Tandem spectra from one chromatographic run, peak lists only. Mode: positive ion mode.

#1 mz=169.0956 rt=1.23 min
BEGIN PEAKS
79.9470|12.8,
84.9595|100.0,
98.0609|8.2,
100.9907|11.7,
102.9744|13.5,
118.9395|11.5,
121.0714|8.9,
124.0047|11.7,
157.9627|5.4
END PEAKS

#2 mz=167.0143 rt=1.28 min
BEGIN PEAKS
84.9597|100.0,
93.0728|8.3,
95.0592|6.3,
96.9423|8.0,
103.0562|21.0,
108.0673|6.1,
120.0807|36.2,
128.9509|6.1,
134.9640|6.1,
138.0574|7.4
END PEAKS

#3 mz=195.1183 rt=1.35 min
BEGIN PEAKS
107.0492|100.0,
108.0548|11.3,
125.9597|10.3,
135.0448|95.2,
136.0472|19.6,
136.9277|10.3,
156.9682|11.1,
176.9097|9.8,
176.9331|8.3,
180.9088|14.1
END PEAKS

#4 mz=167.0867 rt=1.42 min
BEGIN PEAKS
84.9593|100.0,
92.0560|6.4,
94.0645|7.3,
98.9760|8.6,
102.9709|29.5,
110.0105|8.0,
116.9685|13.4,
120.0858|29.1,
121.0842|6.7,
164.9841|7.9
END PEAKS

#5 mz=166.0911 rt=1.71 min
BEGIN PEAKS
84.9589|100.0,
94.0295|9.2,
95.0569|11.6,
118.9610|11.8,
120.0783|9.2,
122.9740|7.9,
125.0209|7.3,
135.0902|6.5,
140.0253|7.7,
140.1232|6.7
END PEAKS

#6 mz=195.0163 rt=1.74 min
BEGIN PEAKS
86.9776|7.7,
107.0483|37.8,
135.0429|100.0,
141.9704|5.8,
150.0695|7.1,
154.9365|5.9,
164.9852|5.8,
178.9215|10.3,
186.9378|6.6,
193.1369|5.6
END PEAKS

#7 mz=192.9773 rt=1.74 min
BEGIN PEAKS
77.0373|6.4,
102.9482|7.2,
103.0547|8.4,
107.0480|39.4,
116.9652|7.2,
128.9575|7.1,
129.9575|7.9,
135.0443|100.0,
136.0458|12.4,
150.9662|7.9
END PEAKS

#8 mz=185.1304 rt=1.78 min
BEGIN PEAKS
84.9609|25.5,
90.9497|16.5,
97.9704|100.0,
113.9648|75.0,
116.9705|29.8,
117.0016|13.7,
118.9420|29.2,
131.9715|46.8,
141.9579|55.8,
166.9606|13.0
END PEAKS

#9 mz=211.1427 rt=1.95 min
BEGIN PEAKS
84.9599|100.0,
90.9042|17.4,
92.0571|13.6,
97.0825|12.3,
102.9692|14.3,
150.9598|10.0,
168.9298|10.9,
174.9836|10.3,
195.0730|12.1,
211.1445|14.3
END PEAKS

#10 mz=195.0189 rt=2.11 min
BEGIN PEAKS
84.9568|8.5,
107.0496|58.3,
118.9400|16.1,
134.9153|8.8,
134.9944|9.2,
135.0439|100.0,
136.0469|13.2,
149.0131|9.2,
165.9804|8.7,
183.0401|12.8
END PEAKS

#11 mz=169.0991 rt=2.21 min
BEGIN PEAKS
80.9464|11.8,
82.9780|9.8,
84.9594|100.0,
86.9907|10.0,
97.0086|9.5,
98.0576|10.0,
120.9803|9.8,
124.9900|11.4,
130.0086|10.5,
143.9981|9.1
END PEAKS

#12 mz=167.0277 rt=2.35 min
BEGIN PEAKS
84.9609|100.0,
85.9599|2.8,
102.9690|10.2,
106.0676|5.0,
120.0802|10.4,
126.9883|5.3,
141.0983|5.0,
143.9948|2.6,
149.9065|4.9
END PEAKS

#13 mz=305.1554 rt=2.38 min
BEGIN PEAKS
84.0800|10.6,
84.9603|7.8,
95.0500|8.2,
150.9972|9.1,
214.9626|8.6,
220.8601|7.6,
243.1450|7.4,
257.0375|8.9,
269.0612|9.1,
305.1552|100.0
END PEAKS

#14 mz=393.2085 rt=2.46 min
BEGIN PEAKS
128.0355|12.6,
155.0849|10.0,
200.9255|10.0,
212.8696|13.8,
217.9957|9.1,
221.0005|10.0,
334.3354|11.1,
375.8990|11.3,
384.8850|9.2,
393.2092|100.0
END PEAKS

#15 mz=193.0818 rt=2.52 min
BEGIN PEAKS
77.0390|8.4,
90.8993|11.4,
98.9744|14.5,
102.9496|8.2,
107.0490|49.3,
108.0838|10.6,
122.1004|9.3,
135.0448|100.0,
136.0503|15.0,
152.9553|17.6
END PEAKS

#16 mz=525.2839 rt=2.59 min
BEGIN PEAKS
102.0560|10.4,
169.1001|9.7,
262.8847|8.2,
284.8628|13.5,
318.3605|11.0,
398.9917|9.7,
455.8861|8.9,
479.7776|9.5,
503.2688|12.5,
525.2874|100.0
END PEAKS

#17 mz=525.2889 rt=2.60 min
BEGIN PEAKS
143.0820|12.8,
250.9455|12.8,
264.9801|12.1,
278.9124|11.4,
396.7800|11.2,
397.8834|13.7,
422.8672|14.4,
458.3010|11.8,
504.3074|11.6,
525.2895|100.0
END PEAKS

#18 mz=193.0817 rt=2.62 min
BEGIN PEAKS
84.9604|13.9,
98.0659|11.6,
100.9660|9.8,
101.0244|11.4,
107.0486|35.4,
115.0076|13.7,
119.9627|7.9,
135.0445|100.0,
135.9575|10.8,
149.0097|7.9
END PEAKS

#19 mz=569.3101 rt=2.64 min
BEGIN PEAKS
156.9388|14.0,
229.0247|12.6,
312.8794|11.4,
363.0608|10.7,
385.8677|11.7,
395.4244|10.7,
413.1670|12.4,
416.3735|11.0,
463.4962|11.7,
569.3134|100.0
END PEAKS

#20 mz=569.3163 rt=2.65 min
BEGIN PEAKS
98.9913|13.0,
120.0661|10.5,
129.1039|12.5,
207.9520|12.1,
309.0044|14.2,
377.0039|10.9,
406.4746|10.7,
460.9625|10.5,
486.3903|15.1,
569.3128|100.0
END PEAKS

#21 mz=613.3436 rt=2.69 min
BEGIN PEAKS
335.9475|8.1,
350.8912|9.2,
381.9102|8.4,
404.9285|9.6,
406.9274|7.9,
444.6906|9.0,
501.8636|9.5,
552.7682|7.1,
554.9030|8.5,
613.3408|100.0
END PEAKS

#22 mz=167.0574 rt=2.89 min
BEGIN PEAKS
79.0523|8.5,
84.9593|100.0,
86.9620|8.3,
98.9787|11.8,
119.0173|8.9,
120.0822|34.0,
120.9797|11.2,
123.0296|8.7,
133.0122|20.6,
165.0238|9.2
END PEAKS

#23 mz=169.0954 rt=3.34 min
BEGIN PEAKS
84.9602|100.0,
88.9088|8.3,
88.9909|9.8,
98.0562|8.8,
102.9704|9.8,
111.9053|8.6,
112.9946|7.9,
124.0929|8.1,
132.0029|11.4,
152.9561|11.7
END PEAKS

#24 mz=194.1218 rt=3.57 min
BEGIN PEAKS
79.0543|12.7,
84.9591|17.0,
105.0451|15.6,
107.0486|51.1,
108.0508|10.6,
113.0277|11.7,
116.9963|9.9,
135.0429|100.0,
137.0282|10.4,
149.0088|11.8
END PEAKS

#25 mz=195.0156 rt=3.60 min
BEGIN PEAKS
107.0489|35.3,
108.0535|6.9,
112.0307|8.2,
135.0078|12.3,
135.0450|100.0,
136.0483|29.2,
139.0071|7.4,
152.0220|7.9,
161.0712|9.8,
176.8920|7.9
END PEAKS

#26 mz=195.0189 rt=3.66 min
BEGIN PEAKS
84.9604|9.6,
107.0480|42.7,
135.0440|100.0,
137.9524|7.0,
148.9393|7.0,
149.0445|8.3,
167.9923|11.5,
174.9523|8.5,
176.1068|8.1,
192.1764|8.3
END PEAKS

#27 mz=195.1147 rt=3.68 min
BEGIN PEAKS
82.9782|7.6,
99.9849|8.3,
107.0487|41.6,
108.0529|12.0,
130.8855|7.1,
131.0033|7.2,
135.0426|100.0,
150.0440|9.6,
154.0693|6.9,
177.0082|9.3
END PEAKS

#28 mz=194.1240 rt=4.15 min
BEGIN PEAKS
85.9470|7.5,
89.0367|6.5,
91.0574|8.1,
97.9890|7.0,
107.0495|76.2,
132.0484|6.4,
134.9453|12.8,
135.0442|100.0,
154.0740|6.7,
176.9400|6.2
END PEAKS

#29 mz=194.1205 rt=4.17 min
BEGIN PEAKS
84.9594|6.8,
89.9381|7.2,
107.0491|55.8,
118.9290|7.8,
135.0444|100.0,
136.0430|8.7,
136.0968|9.3,
137.0502|9.6,
166.9890|7.9,
194.1230|10.0
END PEAKS

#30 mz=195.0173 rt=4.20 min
BEGIN PEAKS
77.0386|14.7,
98.9849|8.1,
107.0472|52.5,
112.9919|12.7,
116.9672|7.9,
124.9976|10.6,
135.0431|100.0,
136.1755|9.5,
149.1093|8.3,
174.0259|8.6
END PEAKS

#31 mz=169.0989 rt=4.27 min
BEGIN PEAKS
76.9285|13.8,
84.9596|100.0,
86.9621|7.9,
92.0506|6.0,
108.0679|8.6,
112.9920|6.2,
131.0039|7.8,
140.9969|9.2,
149.0244|7.3,
169.0994|12.2
END PEAKS

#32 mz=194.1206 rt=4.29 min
BEGIN PEAKS
102.9685|8.9,
107.0487|61.8,
118.9403|9.7,
135.0439|100.0,
136.0467|18.5,
137.0486|5.4,
148.8982|7.8,
151.0049|8.6,
178.0825|8.6,
194.1205|14.1
END PEAKS

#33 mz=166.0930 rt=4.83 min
BEGIN PEAKS
84.9594|100.0,
98.9740|4.4,
102.9694|9.1,
103.0547|10.6,
108.0712|7.2,
109.9441|5.8,
120.0793|32.4,
121.0747|4.7,
123.0158|4.0,
149.0948|4.2
END PEAKS

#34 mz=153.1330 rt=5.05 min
BEGIN PEAKS
82.0645|54.5,
84.9568|81.8,
92.8983|53.0,
96.0853|100.0,
98.0597|48.5,
110.0086|47.0,
125.1072|54.5,
135.0308|57.6
END PEAKS

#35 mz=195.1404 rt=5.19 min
BEGIN PEAKS
98.0597|5.6,
107.0482|40.4,
112.1143|6.4,
112.9905|5.9,
135.0451|100.0,
136.0465|10.5,
157.1082|9.6,
169.0503|8.5,
172.9568|8.2,
177.0107|7.6
END PEAKS

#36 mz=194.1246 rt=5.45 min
BEGIN PEAKS
95.0482|22.2,
98.0581|6.2,
99.9435|7.4,
107.0492|40.9,
108.0446|5.9,
108.0784|5.9,
119.0116|6.3,
128.0325|5.9,
135.0444|100.0,
136.0480|6.5
END PEAKS

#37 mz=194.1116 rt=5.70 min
BEGIN PEAKS
98.0592|10.0,
107.0491|61.0,
118.9749|8.0,
135.0451|100.0,
135.0862|8.4,
137.0462|9.4,
152.0791|9.6,
159.9882|9.0,
172.9903|9.4,
185.0618|10.6
END PEAKS

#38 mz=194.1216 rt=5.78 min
BEGIN PEAKS
96.0670|6.9,
98.0590|6.6,
102.9359|7.6,
107.0487|37.9,
119.9612|6.5,
122.0388|6.7,
135.0437|100.0,
136.0524|7.9,
174.9957|8.9,
194.1202|15.3
END PEAKS

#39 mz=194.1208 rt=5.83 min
BEGIN PEAKS
84.9580|7.0,
98.0558|6.8,
107.0509|100.0,
109.1001|6.1,
117.9901|7.4,
123.0560|10.2,
125.0186|7.2,
134.0969|5.5,
135.0445|99.1,
136.0500|20.9
END PEAKS

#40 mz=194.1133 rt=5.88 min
BEGIN PEAKS
98.0976|6.6,
107.0491|51.4,
132.0928|6.0,
134.0320|8.0,
135.0430|100.0,
136.0481|11.0,
151.9524|7.4,
152.0820|6.5,
169.1314|7.1,
186.9857|7.1
END PEAKS

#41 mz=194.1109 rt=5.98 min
BEGIN PEAKS
84.9625|9.2,
85.0146|8.9,
91.0539|10.1,
97.9928|5.1,
100.9363|14.0,
107.0490|36.7,
117.9339|9.9,
135.0457|100.0,
149.0123|10.6,
177.0218|8.5
END PEAKS

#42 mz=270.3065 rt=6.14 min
BEGIN PEAKS
83.0885|19.5,
90.0544|19.5,
150.9790|18.4,
158.1913|16.1,
172.0816|16.5,
186.2186|100.0,
247.0114|16.1,
255.2627|24.5,
263.0996|18.4,
268.1385|16.9
END PEAKS

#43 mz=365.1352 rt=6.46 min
BEGIN PEAKS
90.9762|100.0,
151.0361|11.9,
158.9626|24.9,
178.9711|11.9,
184.8914|18.3,
196.9807|25.2,
217.1237|10.2,
226.0379|13.9,
235.0329|10.8,
279.1665|11.9
END PEAKS

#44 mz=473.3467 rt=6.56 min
BEGIN PEAKS
152.0695|8.1,
164.9397|6.9,
166.0621|6.2,
200.9483|9.9,
297.1427|6.6,
340.0749|6.2,
363.1743|7.1,
369.2125|10.0,
416.3033|7.6,
473.3447|100.0
END PEAKS

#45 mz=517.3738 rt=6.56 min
BEGIN PEAKS
128.9512|13.8,
174.9569|6.4,
178.0853|7.9,
200.0764|5.5,
200.9597|5.7,
249.1738|10.6,
380.9961|6.9,
459.3246|6.9,
475.2458|7.4,
517.3705|100.0
END PEAKS

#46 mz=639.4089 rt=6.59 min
BEGIN PEAKS
90.9777|16.0,
158.9711|12.7,
184.8899|10.5,
200.9554|14.4,
254.8701|10.9,
359.2032|8.8,
636.3868|9.4,
636.9062|9.0,
637.2242|8.8,
639.4069|100.0
END PEAKS

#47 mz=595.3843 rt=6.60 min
BEGIN PEAKS
179.9607|5.6,
184.8916|16.6,
191.1098|7.8,
200.9538|9.7,
245.1024|6.1,
252.8796|33.5,
282.8192|6.2,
410.1171|5.5,
592.4058|5.5,
595.3839|100.0
END PEAKS

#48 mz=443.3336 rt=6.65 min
BEGIN PEAKS
83.0623|5.5,
128.9560|6.8,
169.0525|7.8,
185.8863|6.5,
200.8660|5.4,
224.8772|4.8,
283.2477|4.6,
345.1880|5.8,
441.3244|9.3,
443.3349|100.0
END PEAKS

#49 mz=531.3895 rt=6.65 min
BEGIN PEAKS
90.9757|13.9,
142.0866|7.2,
182.8965|7.3,
196.9876|6.9,
199.0171|7.2,
371.2415|7.0,
485.3583|9.2,
529.3217|6.9,
529.4508|6.4,
531.3878|100.0
END PEAKS

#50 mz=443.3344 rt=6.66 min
BEGIN PEAKS
113.0947|3.5,
163.1007|4.4,
206.1261|2.5,
235.1291|5.2,
249.9557|5.9,
285.0447|3.9,
357.2040|5.6,
412.1817|3.1,
441.4444|4.0,
443.3334|100.0
END PEAKS

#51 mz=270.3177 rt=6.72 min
BEGIN PEAKS
100.0766|5.0,
118.0843|9.9,
135.8893|6.3,
184.1851|5.6,
186.1826|5.6,
186.2219|25.2,
231.1277|4.9,
254.2501|5.4,
268.1057|9.2,
270.3144|100.0
END PEAKS

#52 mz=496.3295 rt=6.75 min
BEGIN PEAKS
83.0606|15.5,
90.9773|59.4,
158.9643|44.2,
197.0807|8.8,
226.9537|100.0,
237.9245|11.4,
357.1560|9.7,
389.1778|9.9,
494.2278|12.2,
496.3260|78.6
END PEAKS

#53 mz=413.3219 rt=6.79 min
BEGIN PEAKS
97.0474|8.1,
119.0866|10.2,
140.0618|9.0,
244.1049|7.1,
255.1575|5.2,
276.1980|8.3,
279.0858|11.1,
373.2162|7.5,
411.3157|6.1,
413.3245|100.0
END PEAKS

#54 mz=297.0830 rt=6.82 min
BEGIN PEAKS
90.9766|100.0,
158.9654|18.3,
184.8878|33.8,
225.0421|11.1,
265.0171|12.1,
266.9963|24.6,
268.0005|10.2,
281.0483|10.0,
283.0233|23.2,
285.0275|11.6
END PEAKS

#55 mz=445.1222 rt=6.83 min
BEGIN PEAKS
90.9760|9.0,
128.9535|15.9,
155.0308|5.7,
184.8891|9.9,
226.9606|6.3,
238.9479|11.2,
402.2039|5.3,
442.4518|5.3,
443.2649|5.5,
443.3344|100.0
END PEAKS

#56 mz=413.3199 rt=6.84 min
BEGIN PEAKS
80.9458|83.7,
119.0848|81.7,
126.9788|71.4,
128.1038|71.4,
135.1143|75.5,
169.9729|100.0,
208.0424|93.9,
211.0322|55.1,
251.1768|67.3,
252.1209|79.6
END PEAKS

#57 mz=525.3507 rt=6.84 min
BEGIN PEAKS
184.8879|26.0,
226.9502|13.4,
228.1823|14.7,
252.8785|28.4,
256.1902|13.2,
271.1275|18.4,
311.1249|12.9,
320.8623|15.0,
522.5961|25.0,
525.3499|100.0
END PEAKS

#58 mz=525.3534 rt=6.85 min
BEGIN PEAKS
181.0797|12.0,
204.1798|11.3,
233.0430|10.4,
252.8779|30.1,
253.8758|25.7,
320.8573|36.9,
331.0395|12.9,
391.2507|10.8,
522.5941|10.1,
525.3505|100.0
END PEAKS

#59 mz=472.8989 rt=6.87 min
BEGIN PEAKS
80.9483|9.3,
90.9767|8.4,
158.9622|12.2,
196.9207|7.9,
200.9538|47.4,
225.8844|9.6,
281.0959|10.3,
345.1297|10.8,
457.3426|9.3,
471.3345|100.0
END PEAKS

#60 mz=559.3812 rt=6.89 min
BEGIN PEAKS
90.9774|18.1,
158.9652|26.2,
200.9547|12.6,
204.0756|10.4,
216.9235|22.0,
226.9539|17.3,
283.2705|10.4,
285.1823|11.3,
557.2949|12.8,
559.3845|100.0
END PEAKS

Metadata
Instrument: maXis
Run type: blank
Method: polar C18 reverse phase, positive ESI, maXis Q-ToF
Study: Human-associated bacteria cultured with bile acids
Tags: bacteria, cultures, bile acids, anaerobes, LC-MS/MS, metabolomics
